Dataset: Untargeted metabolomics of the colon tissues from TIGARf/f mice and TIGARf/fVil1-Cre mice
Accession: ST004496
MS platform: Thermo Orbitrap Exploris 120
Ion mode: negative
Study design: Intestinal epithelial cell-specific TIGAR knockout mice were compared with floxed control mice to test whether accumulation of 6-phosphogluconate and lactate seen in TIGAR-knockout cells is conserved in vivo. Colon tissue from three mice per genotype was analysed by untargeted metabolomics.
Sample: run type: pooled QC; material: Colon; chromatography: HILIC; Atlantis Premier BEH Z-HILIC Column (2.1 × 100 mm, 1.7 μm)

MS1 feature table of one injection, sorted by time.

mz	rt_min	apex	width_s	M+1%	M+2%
130.0510	3.85	2.9e6	2	-	-
102.0561	3.85	4.9e5	2	-	-
157.9942	3.86	1.7e6	4	-	-
179.0561	3.86	4.0e6	4	-	-
112.0517	3.86	5.7e5	3	-	-
142.0203	3.87	4.3e5	7	-	-
165.0404	3.87	1.6e6	2	-	-
168.9893	3.87	9.2e5	3	4	-
228.0280	3.87	8.1e5	4	9	8
180.0594	3.88	6.8e5	1	-	-
130.0510	3.88	4.0e6	3	-	-
88.0404	3.89	3.3e6	1	-	-
201.0255	3.89	8.3e5	7	-	-
146.0823	3.89	5.9e5	4	-	-
130.0622	3.89	5.1e5	1	-	-
125.0179	3.89	5.0e5	4	-	-
129.0194	3.90	4.7e5	3	-	-
417.9381	3.90	5.0e5	2	14	-
83.0251	3.90	4.6e5	7	-	-
165.0404	3.91	2.5e6	2	-	-
79.9573	3.91	1.5e6	1	-	-
221.9844	3.91	1.9e6	2	5	6
170.0435	3.91	7.1e5	2	-	-
186.0174	3.91	5.7e5	2	-	-
228.0392	3.91	4.7e5	2	-	-
173.0932	3.91	3.2e6	3	8	-
130.0622	3.91	3.1e6	3	5	-
251.0110	3.91	1.5e6	1	-	-
293.0216	3.91	9.4e5	2	-	-
206.0104	3.91	6.3e5	2	-	-
166.0292	3.91	5.1e5	4	-	-
119.0171	3.91	4.5e5	2	-	-
215.0440	3.91	4.3e5	1	-	-
293.0328	3.92	3.7e6	7	8	7
161.0455	3.92	2.8e6	1	9	-
143.0350	3.92	1.2e6	1	-	-
235.0370	3.92	1.1e6	1	-	-
146.0823	3.92	8.6e5	3	-	-
224.9589	3.92	4.8e5	2	-	-
342.0261	3.92	1.9e6	2	8	-
126.0116	3.92	1.2e6	1	-	-
173.0932	3.93	2.8e6	1	10	-
105.0194	3.93	7.3e5	6	-	-
326.0527	3.93	6.2e5	2	-	-
162.0772	3.93	5.9e5	12	-	-
325.9954	3.93	5.3e5	1	-	-
161.0456	3.93	4.2e6	2	6	-
75.0088	3.93	2.9e6	2	-	-
101.0244	3.93	1.7e6	1	-	-
143.0350	3.93	1.3e6	3	-	-
612.9191	3.93	9.6e5	2	-	-
99.0452	3.93	4.6e5	2	-	-
364.0913	3.93	4.4e5	6	-	-
99.0088	3.94	1.3e6	6	-	-
163.0248	3.94	3.5e6	7	6	-
75.0088	3.94	2.8e6	2	-	-
574.9631	3.94	1.4e6	5	10	31
410.1269	3.94	8.2e5	2	-	-
507.1500	3.94	7.8e5	3	33	-
245.0125	3.95	2.7e6	3	13	6
73.0295	3.95	5.5e5	5	-	-
101.0244	3.96	2.5e6	2	6	-
449.9482	3.96	1.0e6	5	-	-
824.9926	3.96	7.2e5	3	-	-
912.0510	3.96	4.8e5	3	-	-
699.9775	3.96	4.3e5	6	-	-
130.0510	3.97	3.7e6	3	9	-
537.0071	3.97	3.2e6	9	13	23
126.0116	3.97	3.2e6	5	-	-
203.0866	3.97	1.7e6	5	-	-
433.9742	3.97	5.0e5	6	-	-
191.0197	3.98	3.1e6	4	-	-
130.0510	3.98	2.9e6	1	-	-
307.0671	3.98	6.9e5	3	-	-
75.0088	3.99	3.9e6	2	4	-
74.0247	3.99	1.3e6	1	-	-
211.0013	3.99	1.0e6	3	-	-
166.0179	3.99	4.2e5	6	-	-
136.0333	4.00	1.1e6	4	-	-
116.9286	4.00	4.1e5	8	-	-
279.0529	4.00	2.1e6	2	11	-
300.0395	4.00	1.8e6	4	-	-
117.0194	4.00	9.9e5	6	-	-
278.0566	4.00	6.7e5	2	-	-
96.0203	4.01	4.5e5	3	-	-
75.0088	4.01	4.5e6	2	-	-
119.0350	4.01	1.0e6	4	-	-
266.9463	4.01	7.9e5	2	-	-
323.0792	4.01	5.0e5	5	-	-
248.9358	4.01	4.5e5	2	-	-
101.0244	4.01	3.6e6	6	-	-
168.0181	4.01	9.7e5	2	-	-
335.0494	4.01	8.4e5	2	-	-
191.0197	4.02	4.3e6	6	8	-
332.0446	4.02	1.1e6	7	-	-
133.0142	4.02	9.0e5	9	-	-
413.9886	4.02	4.3e5	2	-	-
793.0913	4.04	4.6e5	8	-	-
411.9922	4.04	2.0e6	9	-	-
662.0218	4.04	1.1e6	8	-	-
761.1901	4.04	5.1e5	3	-	-
71.0139	4.05	3.3e6	8	-	-
106.9809	4.05	1.1e6	5	-	-
507.1017	4.05	6.6e5	2	-	-
80.9652	4.05	5.9e5	10	-	-
912.0509	4.05	5.0e5	3	-	-
630.1207	4.05	4.4e6	3	17	21
380.0910	4.05	1.4e6	4	-	-
201.0710	4.05	1.4e6	5	-	-
787.0366	4.05	1.4e6	3	19	32
521.0331	4.05	7.3e5	5	-	-
1005.1637	4.05	5.9e5	3	-	-
624.0659	4.05	4.5e6	3	13	19
505.1060	4.05	4.0e6	3	-	-
874.0950	4.05	3.4e6	2	20	24
203.0866	4.05	2.9e6	4	-	-
125.0045	4.05	2.8e6	5	-	-
755.1354	4.05	2.4e6	3	22	26
886.2049	4.05	1.0e6	3	35	27
81.9531	4.05	8.9e5	8	-	-
999.1090	4.05	8.1e5	2	-	-
203.0822	4.05	7.8e5	5	-	-
511.1608	4.05	4.8e5	4	-	-
126.0116	4.06	4.0e6	2	-	-
115.0037	4.06	4.0e6	2	-	-
880.1498	4.06	1.9e6	3	34	27
299.0217	4.06	5.6e5	2	-	-
111.0088	4.06	5.1e5	5	-	-
71.0138	4.06	4.7e6	1	-	-
270.0289	4.06	8.2e5	3	-	-
250.0215	4.06	4.8e5	3	-	-
89.0374	4.06	4.6e5	4	-	-
226.9289	4.07	1.0e6	4	-	-
636.1755	4.07	7.2e5	4	-	-
378.1037	4.07	5.8e5	5	-	-
185.0125	4.07	4.2e5	1	-	-
87.0088	4.07	1.8e6	4	-	-
289.0373	4.07	7.3e5	3	-	-
115.0037	4.08	4.8e6	1	-	-
103.0037	4.08	3.7e6	1	-	-
305.0449	4.08	1.8e6	2	-	-
244.9395	4.08	1.3e6	4	-	-
319.0479	4.08	5.5e5	2	-	-
272.0584	4.08	4.5e5	2	-	-
119.9761	4.08	2.9e6	2	-	-
129.0194	4.08	2.4e6	2	-	-
309.0635	4.08	1.1e6	1	-	-
396.0182	4.08	7.4e5	5	-	-
83.0138	4.08	6.4e5	2	-	-
245.0432	4.08	6.2e5	2	-	-
262.0739	4.08	5.0e5	1	-	-
147.0299	4.09	3.0e6	2	-	-
279.0531	4.09	7.1e5	1	-	-
128.0354	4.09	6.5e5	5	-	-
281.2486	4.09	4.6e5	4	-	-
75.0088	4.09	4.7e6	1	-	-
255.2330	4.09	8.0e5	21	-	-
173.0092	4.09	6.0e5	2	-	-
433.9740	4.09	5.8e5	2	-	-
162.0772	4.09	5.8e5	2	-	-
508.1286	4.09	5.1e5	1	-	-
558.9890	4.09	4.8e5	2	-	-
312.0371	4.10	2.7e6	1	-	-
208.9850	4.10	2.6e6	1	-	-
282.0265	4.10	2.3e6	1	-	-
72.0091	4.10	1.5e6	1	-	-
364.0913	4.10	1.1e6	1	-	-
142.9986	4.10	8.3e5	1	-	-
383.1137	4.10	7.7e5	2	-	-
436.1126	4.10	7.3e5	2	-	-
116.0717	4.10	7.0e5	8	-	-
130.0873	4.10	6.4e5	9	-	-
418.0002	4.10	4.6e5	1	-	-
507.1499	4.10	4.4e5	1	-	-
277.0588	4.10	4.5e6	1	8	-
281.0215	4.10	4.3e6	1	-	-
276.0701	4.10	3.6e6	1	-	-
306.0807	4.10	3.3e6	1	-	-
275.0651	4.10	2.2e6	1	-	-
181.0289	4.10	1.8e6	2	-	-
170.0433	4.10	1.4e6	1	-	-
239.0773	4.10	1.1e6	1	-	-
283.1136	4.10	7.1e5	1	-	-
83.0251	4.10	5.6e5	3	-	-
149.0455	4.10	4.9e5	2	-	-
130.0622	4.10	4.3e6	4	-	-
235.0370	4.10	2.3e6	1	-	-
249.0527	4.10	1.9e6	2	-	-
241.0920	4.10	9.8e5	1	-	-
156.9908	4.10	5.6e5	3	-	-
212.0653	4.11	3.2e6	2	8	-
429.0533	4.11	9.4e5	1	-	-
201.0255	4.11	7.4e5	10	-	-
341.0936	4.11	4.2e5	2	-	-
370.0161	4.11	3.7e6	2	11	-
452.0195	4.11	3.5e6	2	-	-
334.0497	4.11	2.5e6	3	-	-
580.0589	4.11	2.3e6	3	21	-
288.0135	4.11	1.8e6	2	-	-
505.1002	4.11	1.2e6	1	-	-
252.0466	4.11	1.2e6	2	-	-
376.0709	4.11	1.2e6	2	-	-
587.1034	4.11	9.3e5	1	-	-
626.0434	4.11	9.2e5	1	-	-
544.0403	4.11	9.1e5	2	-	-
669.1067	4.11	6.5e5	1	-	-
593.0601	4.11	6.4e5	1	-	-
294.0684	4.11	6.1e5	2	-	-
714.0029	4.11	5.4e5	1	-	-
675.0622	4.11	4.6e5	2	-	-
616.0256	4.12	3.3e6	2	16	-
534.0227	4.12	3.3e6	2	-	-
416.0523	4.12	3.1e6	2	22	-
698.0284	4.12	2.4e6	3	25	-
498.0554	4.12	2.2e6	2	-	-
780.0318	4.12	2.1e6	2	-	-
540.0774	4.12	1.6e6	1	-	-
458.0740	4.12	1.6e6	2	-	-
744.0649	4.12	1.5e6	3	-	-
704.0842	4.12	1.2e6	1	-	-
622.0807	4.12	1.2e6	2	-	-
171.0275	4.12	1.1e6	5	-	-
786.0868	4.12	8.9e5	2	-	-
731.0123	4.12	5.0e6	13	-	-
79.4492	4.12	4.6e6	1	-	-
774.0755	4.12	3.8e6	2	28	-
856.0780	4.12	2.1e6	2	23	-
662.0619	4.12	1.9e6	4	-	-
862.0347	4.12	1.3e6	1	-	-
938.0814	4.12	1.1e6	3	-	-
733.0133	4.12	4.4e5	6	-	-
813.0152	4.13	3.0e6	12	-	-
116.9725	4.13	9.2e5	2	-	-
826.0681	4.13	6.8e5	5	-	-
444.9844	4.13	6.6e5	2	-	-
417.0363	4.13	6.2e5	4	-	-
783.0254	4.13	4.7e5	3	-	-
112.9225	4.13	4.7e5	4	-	-
619.0195	4.13	1.5e6	6	-	-
455.0133	4.13	1.0e6	7	-	-
896.0217	4.13	6.1e5	1	-	-
499.0398	4.13	5.5e5	4	-	-
470.0435	4.13	4.8e5	2	-	-
944.0369	4.13	4.6e5	3	-	-
118.9696	4.13	4.3e5	3	-	-
345.0149	4.13	4.2e5	2	-	-
266.9945	4.14	9.2e5	2	-	-
447.0345	4.14	5.8e5	7	-	-
1020.0838	4.14	5.8e5	2	-	-
76.2560	4.14	5.0e5	2	-	-
190.0155	4.14	4.8e6	2	-	-
920.0457	4.14	1.6e6	4	-	-
961.5486	4.14	1.4e6	2	-	-
537.0167	4.14	1.4e6	7	-	-
636.0431	4.14	1.2e6	6	-	-
348.9968	4.14	7.0e5	2	-	-
486.0065	4.14	4.8e5	3	-	-
1002.0487	4.15	3.1e6	4	-	-
1002.5501	4.15	1.8e6	5	-	-
127.0013	4.15	1.5e6	10	-	-
245.0126	4.15	1.1e6	1	-	-
203.0741	4.15	9.0e5	3	-	-
472.0368	4.15	6.9e5	8	-	-
690.9935	4.15	6.3e5	3	-	-
211.0013	4.15	6.3e5	3	-	-
335.0337	4.15	6.3e5	5	-	-
499.0589	4.15	5.1e5	3	-	-
663.0651	4.15	4.9e5	3	-	-
526.9876	4.15	4.7e5	3	-	-
96.7571	4.15	4.7e5	3	-	-
985.0081	4.15	1.9e6	10	-	-
701.0226	4.15	1.4e6	6	-	-
70.4491	4.15	1.2e6	6	-	-
106.7838	4.15	6.8e5	6	-	-
288.0082	4.15	6.6e5	4	-	-
253.0305	4.15	4.2e5	4	-	-
88.5607	4.15	2.2e6	6	-	-
373.0100	4.15	1.5e6	5	-	-
291.0075	4.15	1.5e6	8	-	-
554.0402	4.15	1.2e6	5	-	-
97.6723	4.15	9.8e5	5	-	-
124.0016	4.15	9.6e5	7	-	-
137.7587	4.15	4.7e5	2	-	-
307.0271	4.16	4.1e6	9	-	-
821.0026	4.16	2.2e6	11	-	-
881.0498	4.16	2.2e6	6	-	-
79.5607	4.16	1.0e6	4	-	-
362.9812	4.16	1.0e6	1	-	-
1043.5517	4.16	9.2e5	7	-	-
307.9976	4.16	5.2e5	2	-	-
463.0418	4.16	5.1e5	4	-	-
88.6722	4.16	4.4e5	6	-	-
143.0212	4.16	3.5e6	10	-	-
217.0330	4.16	1.6e6	4	-	-
932.0265	4.16	8.7e5	7	-	-
280.9786	4.16	6.8e5	7	-	-
203.0822	4.17	1.6e6	6	-	-
470.0212	4.17	5.0e5	9	-	-
650.0127	4.17	1.1e6	13	48	-
1003.0513	4.17	9.9e5	4	-	-
305.0075	4.17	6.8e5	6	-	-
964.0551	4.17	4.4e5	3	-	-
142.0230	4.17	4.4e5	3	-	-
201.0709	4.18	3.2e6	6	-	-
387.0100	4.18	1.5e6	9	-	-
551.0042	4.18	1.4e6	8	-	-
718.0464	4.18	1.2e6	7	-	-
387.0124	4.18	1.2e6	4	-	-
469.0508	4.18	1.1e6	4	-	-
973.0275	4.18	9.7e5	4	-	-
1014.5312	4.18	9.0e5	2	-	-
814.0185	4.18	8.4e5	12	-	-
920.5472	4.18	8.1e5	4	-	-
608.9910	4.18	7.7e5	6	-	-
581.0430	4.18	6.5e5	4	-	-
606.9273	4.18	5.5e5	5	-	-
895.0177	4.18	1.7e6	8	-	-
574.9935	4.18	1.4e6	10	-	-
551.0598	4.18	1.3e6	4	-	-
891.0248	4.18	7.7e5	4	-	-
384.9712	4.18	4.8e5	2	-	-
882.0523	4.18	4.7e5	1	-	-
656.9964	4.19	2.0e6	12	-	-
410.9868	4.19	7.3e5	10	-	-
822.0061	4.19	6.7e5	9	-	-
390.0000	4.19	5.0e5	10	-	-
140.9034	4.19	4.6e5	9	-	-
715.0794	4.19	6.7e5	3	-	-
567.0260	4.19	5.5e5	2	-	-
904.0087	4.19	7.7e5	9	-	-
783.0263	4.19	4.6e5	2	-	-
79.4492	4.20	4.5e6	4	-	-
977.0205	4.20	1.0e6	7	-	-
1045.0557	4.20	5.3e5	6	-	-
308.0309	4.20	5.3e5	7	-	-
141.0606	4.20	4.3e5	3	-	-
903.0056	4.21	2.1e6	11	-	-
732.0157	4.21	1.3e6	12	-	-
1014.0290	4.21	1.1e6	5	-	-
209.0044	4.21	7.6e5	4	-	-
137.7591	4.21	4.2e5	5	-	-
141.0137	4.21	2.8e6	5	-	-
928.0428	4.21	2.7e6	4	30	-
738.9996	4.21	2.4e6	11	-	-
305.0322	4.21	1.3e6	8	-	-
986.0113	4.21	6.2e5	11	-	-
569.0045	4.21	4.3e5	8	-	-
387.0422	4.22	1.1e6	5	-	-
509.0215	4.22	8.0e5	12	-	-
390.0333	4.22	7.6e5	7	-	-
952.0015	4.22	5.2e5	4	-	-
601.0342	4.22	2.5e6	4	25	-
223.0270	4.22	6.6e5	3	-	-
438.0289	4.22	5.1e5	4	-	-
846.0397	4.23	4.5e6	5	30	9
526.9875	4.23	4.9e5	6	-	-
606.9198	4.23	4.8e5	5	-	-
870.0006	4.23	4.3e5	2	-	-
485.0231	4.23	2.2e6	2	-	-
731.0325	4.23	2.0e6	2	22	-
813.0360	4.23	1.2e6	2	-	-
698.0077	4.23	1.1e6	4	-	-
602.0256	4.23	6.2e5	2	-	-
75.7819	4.23	6.1e5	2	-	-
1011.0483	4.23	5.8e5	2	-	-
145.9655	4.24	2.6e6	3	-	-
403.0199	4.24	2.5e6	2	-	-
567.0264	4.24	2.4e6	2	21	-
649.0291	4.24	2.1e6	3	17	-
249.0526	4.24	1.4e6	3	-	-
780.0106	4.24	9.4e5	4	-	-
534.0016	4.24	7.8e5	4	-	-
451.9983	4.24	5.6e5	3	-	-
895.0395	4.24	5.2e5	2	-	-
862.0344	4.24	4.6e5	3	-	-
932.5282	4.24	4.2e5	3	-	-
616.0047	4.24	1.3e6	3	-	-
321.0172	4.24	6.2e5	2	-	-
305.0386	4.24	4.9e5	4	-	-
255.0090	4.24	4.1e5	2	-	-
1010.0453	4.24	1.5e6	4	-	-
192.9900	4.24	5.5e5	2	-	-
492.9900	4.25	7.5e5	5	-	-
130.0873	4.25	4.8e5	3	-	-
705.9945	4.25	4.6e5	1	-	-
896.0209	4.25	5.6e5	6	-	-
472.0034	4.25	4.3e5	6	-	-
345.0149	4.26	6.2e5	11	-	-
223.0272	4.26	4.9e5	4	-	-
485.0030	4.26	3.3e6	14	14	-
181.0288	4.26	3.2e6	3	8	-
79.4492	4.26	2.1e6	1	-	-
657.9998	4.26	4.6e5	2	-	-
124.0074	4.27	3.2e6	2	-	-
203.0866	4.27	2.7e6	1	-	-
427.0184	4.27	6.9e5	8	-	-
740.0028	4.27	5.5e5	8	-	-
733.0125	4.27	5.0e5	5	-	-
288.0134	4.27	4.1e5	5	-	-
307.9975	4.27	5.0e5	2	-	-
